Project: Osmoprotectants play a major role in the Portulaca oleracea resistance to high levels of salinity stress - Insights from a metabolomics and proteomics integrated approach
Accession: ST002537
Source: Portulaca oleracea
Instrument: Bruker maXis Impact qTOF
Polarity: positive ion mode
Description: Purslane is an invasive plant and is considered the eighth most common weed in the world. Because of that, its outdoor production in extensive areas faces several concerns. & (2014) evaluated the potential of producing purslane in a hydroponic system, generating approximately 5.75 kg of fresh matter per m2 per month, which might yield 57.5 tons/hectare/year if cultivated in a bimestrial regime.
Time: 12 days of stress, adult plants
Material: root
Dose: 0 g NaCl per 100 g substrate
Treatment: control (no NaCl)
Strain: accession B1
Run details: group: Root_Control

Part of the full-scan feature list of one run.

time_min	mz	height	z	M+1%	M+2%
17.79	855.8	1.0e3	-	-	-
17.79	831.7	9.3e2	-	-	-
17.79	888.8	9.3e2	1	66	-
17.80	810.8	1.2e3	-	-	-
17.80	700.8	9.1e2	-	-	-
17.81	441.3	9.2e2	-	-	-
17.81	739.5	9.2e2	-	-	-
17.81	832.7	8.2e2	-	-	-
17.82	878.8	2.1e3	-	-	-
17.82	362.9	1.0e3	-	-	-
17.82	838.7	1.0e3	1	70	-
17.82	664.5	8.4e2	-	-	-
17.83	491.8	1.0e3	-	-	-
17.83	1129.3	9.0e2	-	-	-
17.83	388.0	8.2e2	-	-	-
17.84	429.2	2.4e3	-	-	-
17.84	470.3	8.8e2	-	-	-
17.85	899.7	1.6e3	-	-	-
17.85	1012.7	8.8e2	-	-	-
17.85	505.9	8.1e2	-	-	-
17.86	409.4	1.4e3	-	-	-
17.86	839.1	9.4e2	-	-	-
17.86	417.3	8.2e2	-	-	-
17.86	882.8	1.6e3	-	-	-
17.86	838.7	1.3e3	1	64	-
17.86	719.9	9.0e2	-	-	-
17.87	301.1	1.1e3	-	-	-
17.87	362.9	1.0e3	-	-	-
17.87	344.2	9.7e2	-	-	-
17.87	720.5	8.9e2	-	-	-
17.89	924.7	1.5e3	1	53	-
17.89	879.8	9.6e2	-	-	-
17.89	752.0	9.1e2	-	-	-
17.90	809.6	1.1e3	-	-	-
17.90	482.4	1.0e3	-	-	-
17.90	883.8	9.6e2	-	-	-
17.90	693.5	9.2e2	-	-	-
17.90	872.7	9.1e2	-	-	-
17.91	430.9	9.6e2	-	-	-
17.92	368.4	1.1e3	-	-	-
17.92	759.2	1.0e3	-	-	-
17.92	955.2	1.0e3	-	-	-
17.92	623.0	8.6e2	-	-	-
17.93	881.8	2.5e3	-	-	-
17.94	293.2	1.2e3	-	-	-
17.95	926.2	1.0e3	-	-	-
17.95	739.5	9.3e2	-	-	-
17.96	923.7	2.2e3	-	-	-
17.96	461.4	1.0e3	-	-	-
17.96	907.8	1.4e3	-	-	-
17.96	327.2	1.3e3	-	-	-
17.96	700.8	1.0e3	-	-	-
17.96	681.5	9.1e2	-	-	-
17.97	397.4	1.3e3	-	-	-
17.97	836.8	9.6e2	-	-	-
17.97	810.7	8.8e2	-	-	-
17.98	720.2	1.3e3	-	-	-
17.98	327.1	1.3e3	-	-	-
17.98	810.1	1.1e3	-	-	-
17.98	874.8	1.0e3	-	-	-
17.98	778.2	9.7e2	-	-	-
17.98	531.9	9.4e2	-	-	-
18.01	925.7	1.1e3	1	63	-
18.01	845.7	9.9e2	-	-	-
18.01	816.8	9.6e2	-	-	-
18.01	722.5	9.6e2	-	-	-
18.01	897.1	8.3e2	-	-	-
18.01	294.9	2.2e3	-	-	-
18.01	285.0	1.3e3	-	-	-
18.01	781.1	9.9e2	-	-	-
18.01	908.8	8.6e2	-	-	-
18.02	369.4	1.3e3	-	-	-
18.02	301.1	9.4e2	-	-	-
18.04	839.8	1.0e3	-	-	-
18.04	491.8	9.0e2	-	-	-
18.05	397.4	1.3e3	-	-	-
18.05	362.9	1.0e3	-	-	-
18.05	719.9	9.6e2	-	-	-
18.06	307.2	2.5e3	-	-	-
18.06	797.7	1.1e3	-	-	-
18.06	838.8	1.4e3	1	84	-
18.06	409.4	9.2e2	-	-	-
18.07	457.3	2.0e3	1	34	-
18.07	369.4	1.2e3	-	-	-
18.07	904.8	1.2e3	-	-	-
18.07	522.6	1.1e3	-	-	-
18.07	925.7	1.0e3	-	-	-
18.08	381.3	9.8e2	-	-	-
18.08	865.8	8.6e2	-	-	-
18.09	409.4	1.2e3	-	-	-
18.10	752.0	9.3e2	-	-	-
18.10	954.7	9.2e2	-	-	-
18.11	362.9	1.3e3	-	-	-
18.11	867.6	9.5e2	-	-	-
18.12	897.7	9.9e2	-	-	-
18.12	960.9	9.8e2	-	-	-
18.12	822.8	9.3e2	-	-	-
18.12	680.5	8.1e2	-	-	-
18.15	301.1	1.6e3	-	-	-
18.15	285.0	1.3e3	-	-	-
18.16	780.6	1.2e3	-	-	-
18.16	739.5	9.4e2	-	-	-
18.16	874.9	9.1e2	-	-	-
18.16	836.3	8.8e2	-	-	-
18.16	293.2	1.3e3	-	-	-
18.16	378.9	1.0e3	-	-	-
18.16	549.4	1.0e3	-	-	-
18.17	381.3	1.0e3	-	-	-
18.17	758.9	1.0e3	-	-	-
18.17	839.8	1.0e3	-	-	-
18.17	843.7	8.2e2	1	70	-
18.18	310.9	1.7e3	-	-	-
18.18	327.2	1.3e3	-	-	-
18.18	983.7	8.6e2	-	-	-
18.18	468.4	8.1e2	-	-	-
18.19	926.2	1.1e3	-	-	-
18.19	824.8	1.0e3	-	-	-
18.20	864.8	1.1e3	-	-	-
18.20	687.6	8.6e2	-	-	-
18.20	868.1	8.6e2	-	-	-
18.21	430.2	1.3e3	-	-	-
18.21	397.4	1.2e3	-	-	-
18.21	470.3	1.2e3	-	-	-
18.22	666.7	1.0e3	-	-	-
18.22	693.5	8.8e2	-	-	-
18.23	897.7	1.1e3	-	-	-
18.25	327.2	1.3e3	-	-	-
18.25	409.4	1.2e3	-	-	-
18.26	949.8	9.1e2	-	-	-
18.26	809.6	8.9e2	-	-	-
18.27	301.1	1.5e3	-	-	-
18.27	929.8	1.0e3	-	-	-
18.27	486.3	1.0e3	-	-	-
18.28	453.8	1.7e3	-	-	-
18.28	297.9	1.0e3	-	-	-
18.28	482.4	8.2e2	-	-	-
18.29	294.9	2.4e3	-	-	-
18.29	307.2	1.7e3	-	-	-
18.29	923.0	1.2e3	-	-	-
18.29	513.8	1.2e3	-	-	-
18.29	1522.0	8.4e2	-	-	-
18.30	531.9	1.2e3	-	-	-
18.31	681.5	9.4e2	-	-	-
18.31	307.2	2.2e3	-	-	-
18.33	424.9	1.0e3	-	-	-
18.33	824.8	9.7e2	-	-	-
18.34	928.8	1.2e3	-	-	-
18.35	339.3	1.5e3	-	-	-
18.35	300.9	1.4e3	-	-	-
18.36	436.9	9.1e2	-	-	-
18.36	409.3	8.3e2	-	-	-
18.36	362.9	1.3e3	-	-	-
18.37	368.9	8.5e2	-	-	-
18.38	299.9	8.5e2	-	-	-
18.38	378.9	8.5e2	-	-	-
18.40	307.2	1.3e3	-	-	-
18.40	301.1	1.1e3	-	-	-
18.40	876.8	8.5e2	-	-	-
18.40	950.8	8.4e2	-	-	-
18.40	383.2	8.3e2	-	-	-
18.41	327.2	1.3e3	-	-	-
18.41	513.8	1.2e3	-	-	-
18.41	441.3	8.4e2	-	-	-
18.42	509.8	8.2e2	-	-	-
18.43	471.8	2.2e3	-	-	-
18.43	492.8	8.1e2	-	-	-
18.46	505.9	1.2e3	-	-	-
18.49	327.2	1.4e3	-	-	-
18.49	426.8	8.2e2	-	-	-
18.51	491.8	1.2e3	-	-	-
18.53	323.1	1.7e3	-	-	-
18.54	294.9	2.0e3	-	-	-
18.54	301.1	1.3e3	-	-	-
18.56	371.3	2.4e3	-	-	-
18.56	300.9	1.6e3	-	-	-
18.57	322.8	1.1e3	-	-	-
18.58	307.2	1.6e3	-	-	-
18.58	368.9	8.2e2	-	-	-
18.59	310.9	1.1e3	-	-	-
18.61	294.9	1.4e3	-	-	-
18.61	323.1	1.6e3	-	-	-
18.62	327.2	1.7e3	-	-	-
18.63	492.8	9.5e2	-	-	-
18.63	420.8	8.2e2	-	-	-
18.65	393.3	1.4e3	-	-	-
18.66	306.9	2.1e3	-	-	-
18.66	404.8	1.6e3	-	-	-
18.68	371.3	2.2e3	-	-	-
18.68	323.1	1.7e3	-	-	-
18.69	316.9	1.3e3	-	-	-
18.69	362.9	8.9e2	-	-	-
18.73	368.9	9.1e2	-	-	-
18.74	419.3	8.9e2	-	-	-
18.75	371.3	2.3e3	-	-	-
18.76	307.2	1.8e3	-	-	-
18.77	453.8	1.1e3	-	-	-
18.77	531.9	1.1e3	-	-	-
18.78	426.8	8.6e2	-	-	-
18.81	294.9	1.9e3	-	-	-
18.81	495.8	9.4e2	-	-	-
18.81	430.9	8.4e2	-	-	-
18.81	356.9	8.8e2	-	-	-
18.82	301.1	1.7e3	-	-	-
18.84	327.2	1.6e3	-	-	-
18.86	492.8	9.8e2	-	-	-
18.87	323.1	1.5e3	-	-	-
18.87	509.8	1.0e3	-	-	-
18.90	371.3	1.8e3	-	-	-
18.90	307.2	1.7e3	-	-	-
18.91	323.1	1.8e3	-	-	-
18.91	368.9	9.3e2	-	-	-
18.92	372.3	8.1e2	-	-	-
18.95	310.9	1.2e3	-	-	-
18.96	294.9	2.1e3	-	-	-
18.96	293.2	1.3e3	-	-	-
18.97	307.2	2.2e3	-	-	-
18.97	301.1	1.5e3	-	-	-
18.99	453.8	1.1e3	-	-	-
19.01	294.9	1.0e3	-	-	-
19.03	301.1	1.9e3	-	-	-
19.09	424.9	9.8e2	-	-	-
19.09	492.8	8.6e2	-	-	-
19.11	371.3	2.0e3	-	-	-
19.11	353.3	8.2e2	-	-	-
19.13	381.3	8.9e2	-	-	-
19.16	323.1	2.0e3	-	-	-
19.17	327.2	1.6e3	-	-	-
19.17	498.8	9.1e2	-	-	-
19.20	301.1	1.5e3	-	-	-
19.21	489.8	1.4e3	-	-	-
19.21	388.3	1.4e3	-	-	-
19.24	548.4	9.9e2	-	-	-
19.25	327.2	1.9e3	-	-	-
19.27	301.1	2.0e3	-	-	-
19.30	353.3	9.6e2	-	-	-
19.31	299.9	1.2e3	-	-	-
19.31	490.9	9.5e2	-	-	-
19.32	294.9	2.2e3	-	-	-
19.32	371.3	1.9e3	-	-	-
19.33	285.0	1.9e3	-	-	-
19.33	323.1	1.9e3	-	-	-
19.34	327.2	1.6e3	-	-	-
19.35	371.3	2.6e3	-	-	-
19.37	301.1	1.8e3	-	-	-
19.37	310.9	1.3e3	-	-	-
19.37	468.4	9.9e2	-	-	-
19.37	438.4	8.3e2	-	-	-
19.41	323.1	1.5e3	-	-	-
19.43	327.2	1.7e3	-	-	-
19.43	310.9	1.3e3	-	-	-
19.44	372.3	9.4e2	-	-	-
19.44	340.3	8.4e2	-	-	-
19.45	381.3	1.3e3	-	-	-
19.46	622.0	2.2e3	-	-	-
19.47	307.2	2.2e3	-	-	-
19.47	492.8	8.8e2	-	-	-
19.52	307.2	2.0e3	-	-	-
19.53	310.9	1.4e3	-	-	-
19.54	323.1	2.3e3	-	-	-
19.54	327.2	1.8e3	-	-	-
19.55	316.9	8.7e2	-	-	-
19.56	371.3	2.3e3	1	35	-
19.56	489.8	1.0e3	-	-	-
19.56	430.9	8.8e2	-	-	-
19.58	301.1	1.7e3	-	-	-
19.58	327.2	1.5e3	-	-	-
19.59	299.9	1.1e3	-	-	-
19.59	490.9	9.2e2	-	-	-
19.60	622.0	2.2e3	-	-	-
19.61	923.0	9.1e2	-	-	-
19.62	327.2	1.4e3	-	-	-
19.62	306.1	1.2e3	-	-	-
19.62	431.2	8.7e2	-	-	-
19.65	301.1	1.8e3	-	-	-
19.65	586.4	9.6e2	-	-	-
19.65	438.4	8.1e2	-	-	-
19.66	353.3	9.0e2	-	-	-
19.68	371.3	2.3e3	-	-	-
19.68	301.1	1.6e3	-	-	-
19.68	293.2	1.3e3	-	-	-
19.68	330.2	1.1e3	-	-	-
19.69	297.2	8.2e2	-	-	-
19.70	327.2	1.9e3	-	-	-
19.72	306.1	1.2e3	-	-	-
19.73	438.4	8.8e2	-	-	-
19.75	339.3	8.5e2	-	-	-
19.76	301.1	1.8e3	-	-	-
19.78	316.9	9.1e2	-	-	-
19.79	323.1	2.0e3	-	-	-
19.79	509.8	1.1e3	-	-	-
19.79	372.3	1.1e3	-	-	-
19.79	490.9	9.2e2	-	-	-
19.80	397.3	8.8e2	-	-	-
19.81	306.9	8.7e2	-	-	-
19.83	362.9	1.2e3	-	-	-
19.85	373.9	8.2e2	-	-	-
19.86	323.1	1.9e3	-	-	-
19.87	307.2	2.0e3	-	-	-
19.87	415.3	9.2e2	-	-	-
19.88	285.0	1.8e3	-	-	-
19.89	301.1	1.8e3	-	-	-
19.89	339.3	1.1e3	-	-	-
19.90	323.1	1.8e3	-	-	-
19.92	301.1	1.7e3	-	-	-
19.94	327.2	1.9e3	-	-	-
19.95	440.9	8.3e2	-	-	-
19.96	306.9	9.4e2	-	-	-
19.98	307.2	2.2e3	-	-	-
19.98	323.1	2.1e3	-	-	-
19.99	301.1	1.5e3	-	-	-
20.01	477.8	8.9e2	-	-	-
20.03	307.2	2.2e3	-	-	-
20.05	486.3	9.0e2	-	-	-
20.05	415.3	8.8e2	-	-	-
20.08	468.4	8.8e2	-	-	-
